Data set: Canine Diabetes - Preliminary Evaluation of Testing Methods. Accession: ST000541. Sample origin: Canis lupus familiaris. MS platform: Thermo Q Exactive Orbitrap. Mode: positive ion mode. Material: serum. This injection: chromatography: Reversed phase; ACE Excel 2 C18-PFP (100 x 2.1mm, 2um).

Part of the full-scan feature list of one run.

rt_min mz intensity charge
1.01 134.0809 9.2e4 -
1.03 113.0709 3.3e5 -
1.03 148.0183 1.4e5 -
1.03 259.0048 1.3e5 -
1.03 179.0481 9.8e4 -
1.03 104.0453 8.7e4 -
1.04 212.1123 1.1e6 -
1.04 166.0836 9.7e5 -
1.04 187.0709 4.5e5 -
1.04 112.0756 4.3e5 -
1.04 130.0498 4.3e5 -
1.04 137.5334 4.0e5 -
1.04 109.0317 3.5e5 -
1.04 130.0861 3.5e5 -
1.04 150.0139 3.3e5 -
1.04 158.0450 2.7e5 -
1.04 89.0345 2.6e5 -
1.04 180.0862 2.1e5 -
1.04 279.0381 2.1e5 -
1.04 135.0308 1.5e5 -
1.04 295.0103 1.4e5 -
1.04 202.0818 1.0e5 -
1.04 158.0812 8.8e4 -
1.04 228.0973 8.5e4 -
1.04 173.0554 8.3e4 -
1.04 263.0696 8.2e4 -
1.05 122.0190 4.2e5 -
1.05 128.0190 3.9e5 -
1.05 128.0340 3.8e5 -
1.05 184.0579 1.7e5 -
1.05 88.5248 1.2e5 -
1.05 84.0807 9.7e4 -
1.06 146.0445 9.4e5 -
1.06 128.0704 7.1e5 1
1.06 125.0709 4.4e5 -
1.06 189.1229 4.2e5 -
1.06 116.5100 2.3e5 -
1.06 262.1027 2.3e5 -
1.06 157.0104 1.7e5 -
1.06 205.0813 1.3e5 -
1.06 125.5153 1.3e5 -
1.06 133.5258 9.0e4 -
1.08 143.0812 9.2e5 -
1.08 129.0257 8.7e5 -
1.08 116.9661 2.7e5 -
1.08 106.0499 2.6e5 -
1.08 123.0258 2.1e5 -
1.08 99.0032 1.9e5 -
1.08 170.0419 1.7e5 -
1.08 90.9766 1.4e5 -
1.08 121.0720 1.3e5 -
1.08 200.9720 1.2e5 -
1.08 152.9971 1.1e5 -
1.08 119.0337 1.0e5 -
1.08 190.1070 8.5e4 -
1.08 187.9638 8.4e4 -
1.09 175.0710 8.8e5 -
1.09 295.0948 3.9e5 -
1.09 126.9980 2.3e5 -
1.09 136.5313 1.5e5 -
1.10 226.1182 4.7e5 -
1.10 249.1071 2.8e5 -
1.10 197.0529 2.3e5 -
1.10 242.0761 1.3e5 -
1.10 97.0076 1.3e5 -
1.10 178.0529 1.2e5 -
1.10 155.1064 8.3e4 -
1.12 81.5206 8.9e5 -
1.12 298.1312 8.2e5 -
1.12 73.0778 2.4e5 -
1.12 220.0488 2.0e5 -
1.13 202.0383 9.1e5 -
1.13 131.1175 7.0e5 -
1.13 100.0754 6.0e5 -
1.13 162.0500 4.4e5 -
1.13 319.1170 3.5e5 -
1.13 218.0102 3.2e5 -
1.13 235.1646 2.7e5 -
1.13 114.0910 1.5e5 -
1.14 109.5206 5.2e5 -
1.14 205.0016 3.1e5 -
1.14 118.5255 2.5e5 -
1.14 143.0317 2.0e5 -
1.14 88.0871 1.8e5 -
1.15 217.1178 1.0e6 -
1.15 134.9866 1.8e5 -
1.15 205.1179 1.3e5 -
1.17 129.1020 1.0e6 -
1.17 160.0965 9.8e5 -
1.17 126.0661 7.5e5 -
1.17 121.0318 1.6e5 -
1.17 125.0024 1.6e5 -
1.17 74.0965 8.4e4 -
1.17 151.0844 8.2e4 -
1.18 104.0705 1.0e6 -
1.18 128.0816 7.8e5 -
1.18 153.0656 6.0e5 -
1.18 126.0522 4.5e5 -
1.18 160.0602 1.3e5 -
1.18 125.0709 1.0e5 -
1.18 205.0815 8.6e4 -
1.19 151.0598 1.1e6 -
1.19 146.0810 8.6e5 -
1.19 140.0318 8.4e5 -
1.19 128.0705 5.0e5 -
1.19 176.1026 4.2e5 -
1.19 100.0392 4.0e5 -
1.19 142.0861 3.2e5 -
1.19 173.0917 3.1e5 -
1.19 125.0233 1.4e5 -
1.19 128.9507 8.3e4 -
1.21 110.0123 9.2e5 -
1.21 155.0282 9.1e5 -
1.21 153.0136 8.0e5 -
1.21 315.0181 7.7e5 -
1.21 146.9963 6.4e5 -
1.21 128.9857 5.9e5 -
1.21 119.5193 5.8e5 -
1.21 165.0067 5.8e5 -
1.21 219.0170 5.4e5 -
1.21 190.9632 4.9e5 -
1.21 76.0393 4.2e5 -
1.21 265.0225 4.2e5 -
1.21 98.9842 3.9e5 -
1.21 131.0273 3.9e5 -
1.21 255.1082 3.7e5 -
1.21 237.0275 3.4e5 -
1.21 201.0066 3.3e5 -
1.21 177.0242 3.2e5 -
1.21 159.0135 3.0e5 -
1.21 104.0220 3.0e5 -
1.21 110.9752 2.6e5 -
1.21 116.5283 2.1e5 -
1.21 251.0334 2.0e5 -
1.21 128.5246 2.0e5 -
1.21 121.0141 2.0e5 -
1.21 92.0257 1.9e5 -
1.21 97.9913 1.8e5 -
1.21 185.9841 1.8e5 -
1.21 151.0179 1.8e5 -
1.21 275.0078 1.8e5 -
1.21 162.0757 1.8e5 -
1.21 106.5247 1.7e5 -
1.21 74.0015 1.6e5 -
1.21 220.9963 1.4e5 -
1.21 205.9868 1.4e5 -
1.21 83.0069 1.3e5 -
1.21 196.9727 1.3e5 -
1.21 132.5222 1.3e5 -
1.21 207.9661 1.2e5 -
1.21 226.0376 1.2e5 -
1.21 159.1126 1.1e5 -
1.21 231.9887 1.1e5 -
1.21 226.0551 1.1e5 -
1.21 178.9840 9.8e4 -
1.21 95.0168 9.4e4 -
1.21 247.0155 8.9e4 -
1.21 226.9871 8.3e4 -
1.22 152.0017 8.0e5 -
1.22 176.0294 7.3e5 1
1.22 113.9636 7.2e5 -
1.22 115.5301 7.0e5 -
1.22 112.5257 6.0e5 -
1.22 216.0175 4.9e5 -
1.22 124.0337 3.7e5 -
1.22 225.0343 3.0e5 -
1.22 85.5096 2.9e5 -
1.22 99.5122 2.6e5 -
1.22 242.9972 2.5e5 -
1.22 152.0681 2.5e5 -
1.22 126.5363 2.4e5 -
1.22 91.0390 2.4e5 -
1.22 171.0241 2.3e5 -
1.22 181.0083 2.3e5 -
1.22 111.0202 1.6e5 -
1.22 194.0400 1.6e5 -
1.22 140.9869 1.4e5 -
1.22 211.0385 1.4e5 -
1.22 176.0914 1.3e5 -
1.22 230.9820 1.2e5 -
1.22 100.5099 1.1e5 -
1.22 141.0909 1.1e5 -
1.22 163.0026 1.0e5 -
1.22 207.0072 9.8e4 -
1.22 240.9995 9.2e4 -
1.22 212.9452 8.9e4 -
1.22 101.0309 8.3e4 -
1.22 107.0396 8.1e4 -
1.23 219.0971 8.6e5 -
1.23 157.0736 8.2e5 -
1.23 134.1174 7.6e5 -
1.23 98.5120 6.1e5 -
1.23 143.0813 5.6e5 -
1.23 256.0921 4.2e5 -
1.23 212.1026 4.0e5 -
1.23 240.0286 3.4e5 -
1.23 200.0401 2.7e5 -
1.23 311.0898 2.6e5 -
1.23 187.1072 2.4e5 -
1.23 179.0126 2.1e5 -
1.23 262.1278 1.8e5 -
1.23 131.9740 1.6e5 -
1.23 174.0339 1.4e5 -
1.23 142.9618 1.3e5 -
1.23 236.0943 1.1e5 -
1.23 131.0701 9.6e4 -
1.23 161.0023 8.9e4 -
1.24 134.0810 7.4e5 -
1.24 132.1018 5.0e5 -
1.24 170.9766 1.7e5 -
1.24 192.1048 1.6e5 -
1.24 188.9870 1.3e5 -
1.24 212.0036 1.1e5 -
1.24 202.0288 1.1e5 -
1.24 185.0229 9.2e4 -
1.25 124.0393 1.0e6 1
1.25 88.0392 8.4e5 -
1.25 102.0913 3.4e5 -
1.25 202.0503 2.5e5 -
1.25 242.1605 1.9e5 -
1.25 244.1107 1.9e5 -
1.25 163.0475 1.8e5 -
1.27 159.0760 2.7e5 -
1.27 157.0969 1.2e5 -
1.27 211.1048 1.1e5 -
1.27 84.0807 1.0e5 -
1.27 126.0549 1.0e5 -
1.28 144.1018 5.1e5 1
1.28 167.0370 4.1e5 -
1.28 180.9894 1.5e5 -
1.28 126.0912 1.0e5 -
1.29 102.0338 9.4e5 -
1.29 211.0684 6.8e5 -
1.29 130.0498 4.5e5 -
1.29 186.0982 4.4e5 -
1.29 172.0601 3.7e5 -
1.29 134.5337 3.1e5 -
1.29 143.5390 2.7e5 -
1.29 132.0311 2.3e5 -
1.29 100.0289 2.2e5 -
1.29 148.0183 1.7e5 -
1.29 123.0259 1.7e5 -
1.29 120.0556 1.0e5 -
1.29 234.1443 8.3e4 -
1.30 115.0501 7.8e5 -
1.30 155.0812 5.2e5 -
1.30 145.0350 1.4e5 -
1.30 108.0417 1.4e5 -
1.32 86.0601 8.5e5 1
1.32 167.0125 5.5e5 -
1.32 259.0918 4.7e5 -
1.32 194.0478 3.7e5 -
1.32 212.1389 3.5e5 -
1.32 92.5222 2.2e5 -
1.32 120.5363 2.0e5 -
1.32 151.0347 1.3e5 -
1.32 88.5208 1.2e5 -
1.32 203.0338 9.2e4 -
1.33 111.0552 2.8e5 -
1.33 148.0601 2.4e5 -
1.33 162.9972 1.4e5 -
1.33 82.5371 1.3e5 -
1.33 186.0870 1.3e5 -
1.33 140.0454 1.1e5 -
1.35 110.0601 2.7e5 -
1.35 240.0708 8.8e4 -
1.35 138.0533 8.7e4 -
1.35 102.5355 8.7e4 -
1.36 168.0992 1.6e5 -
1.36 156.0418 1.5e5 -
1.36 157.0471 8.9e4 -
1.38 113.0345 7.3e5 -
1.38 247.0918 6.4e5 1
1.38 146.0447 6.3e5 -
1.38 148.1332 4.6e5 -
1.39 269.0737 5.7e5 -
1.39 129.0657 3.2e5 -
1.39 198.0868 1.0e5 -
1.40 170.0243 4.8e5 -
1.40 188.0346 3.7e5 -
1.40 234.0101 3.3e5 1
1.40 160.1079 2.3e5 -
1.40 111.0391 2.2e5 -
1.40 74.0234 1.3e5 -
1.40 194.0220 1.3e5 -
1.40 255.0970 1.1e5 -
1.40 249.9825 9.4e4 -
1.41 152.0700 1.3e5 -
1.41 132.1128 9.8e4 -
1.41 144.9998 8.8e4 -
1.43 123.0476 1.9e5 -
1.43 146.0924 8.7e4 -
1.44 131.0450 4.0e5 -
1.44 209.0553 3.5e5 -
1.44 176.0551 2.6e5 -
1.44 162.5284 1.8e5 -
1.44 170.5145 1.7e5 -
1.44 155.0447 1.6e5 -
1.44 183.0417 1.6e5 -
1.44 329.0285 1.4e5 -
1.44 179.0449 1.2e5 -
1.44 160.0254 1.1e5 -
1.44 134.0448 9.8e4 -
1.46 136.0616 6.7e5 -
1.46 229.1177 9.8e4 -
1.47 156.0628 7.0e5 -
1.47 174.0384 2.7e5 -
1.48 186.1121 1.0e6 1
1.48 124.0968 2.9e5 -
1.48 107.0702 2.6e5 -
1.48 89.0598 9.7e4 -
1.48 212.1025 8.4e4 -
1.50 150.0772 3.0e5 -
1.51 193.0968 2.0e5 -
1.51 189.1228 8.5e4 -
1.53 137.0266 1.1e6 -
1.53 119.0161 2.4e5 -
1.53 159.0084 2.2e5 -
1.53 159.0761 2.0e5 -
1.53 131.0338 1.9e5 -
1.53 123.5178 9.7e4 -
1.53 117.5090 8.3e4 -
1.54 154.0973 2.4e5 -
1.54 176.9715 1.4e5 -
1.54 181.0523 1.1e5 -
1.55 202.1070 1.5e5 -
1.57 112.0869 3.2e5 -
1.57 413.1632 2.6e5 1
1.57 200.9719 1.2e5 -
1.57 70.0652 1.0e5 -
1.57 139.0503 8.6e4 -
1.58 83.0604 9.7e5 -
1.58 124.0505 9.6e5 -
1.58 124.0630 8.9e5 1
1.58 569.1806 8.7e5 1
1.58 358.0550 4.0e5 1
1.58 293.0761 3.4e5 -
1.58 143.0580 1.7e5 -
1.58 108.5363 1.4e5 -
1.58 320.1078 1.4e5 -
1.58 429.6243 1.2e5 -
1.58 269.1008 1.2e5 -
1.58 374.0263 1.2e5 -
1.58 138.0550 1.2e5 -
1.58 302.0972 1.2e5 -
1.58 171.0397 1.1e5 -
1.58 186.0470 9.7e4 -
1.58 125.0708 9.5e4 -
1.59 169.0604 7.4e5 1
1.59 517.1883 3.2e5 1
1.59 162.0071 2.9e5 -
1.59 217.1291 1.8e5 -
1.59 154.0611 1.2e5 -
1.59 81.0444 9.9e4 -
1.59 419.1874 9.7e4 -
1.59 190.0020 9.1e4 -
1.59 90.0197 8.8e4 -
1.61 539.1699 2.6e5 -
1.61 135.9452 2.5e5 -
1.61 263.1711 1.8e5 -
1.61 266.0739 1.7e5 -
1.61 383.1526 8.6e4 -
1.61 147.0892 8.5e4 -
1.62 259.1283 1.7e5 -
1.62 142.9615 1.2e5 -
1.63 131.0338 4.6e5 -
1.63 96.0444 1.6e5 -
1.63 135.0256 1.1e5 -
1.65 167.0924 9.9e5 1
1.65 123.5178 1.5e5 -
1.65 174.1122 1.1e5 -
1.65 126.0205 9.3e4 -
1.66 115.0466 1.5e5 -
1.66 106.0413 1.3e5 -
1.66 149.0814 1.2e5 -
1.66 86.0965 1.1e5 -
1.66 175.0275 1.0e5 -
1.66 103.5385 8.9e4 -
1.66 168.0150 8.1e4 -
1.67 118.0498 2.5e5 -
1.67 111.0916 1.7e5 -
1.69 155.0813 2.7e5 -
1.69 269.1238 2.4e5 -
1.70 125.0319 1.7e5 -
1.72 90.9766 1.5e5 -
1.73 162.0758 1.1e6 1
1.73 150.0581 7.5e5 1
1.73 172.0399 3.9e5 -
1.73 120.0655 2.2e5 -
1.73 130.0337 2.0e5 -
1.73 158.1286 1.7e5 -
1.73 184.0577 1.6e5 -
1.75 146.1173 2.3e5 -
1.75 195.1158 1.1e5 -
1.76 89.0710 9.4e4 -
1.76 132.1020 8.7e4 -
1.77 144.5411 6.6e5 -
1.77 156.0652 1.7e5 -
1.77 165.0545 1.4e5 -
1.77 189.1229 8.4e4 -
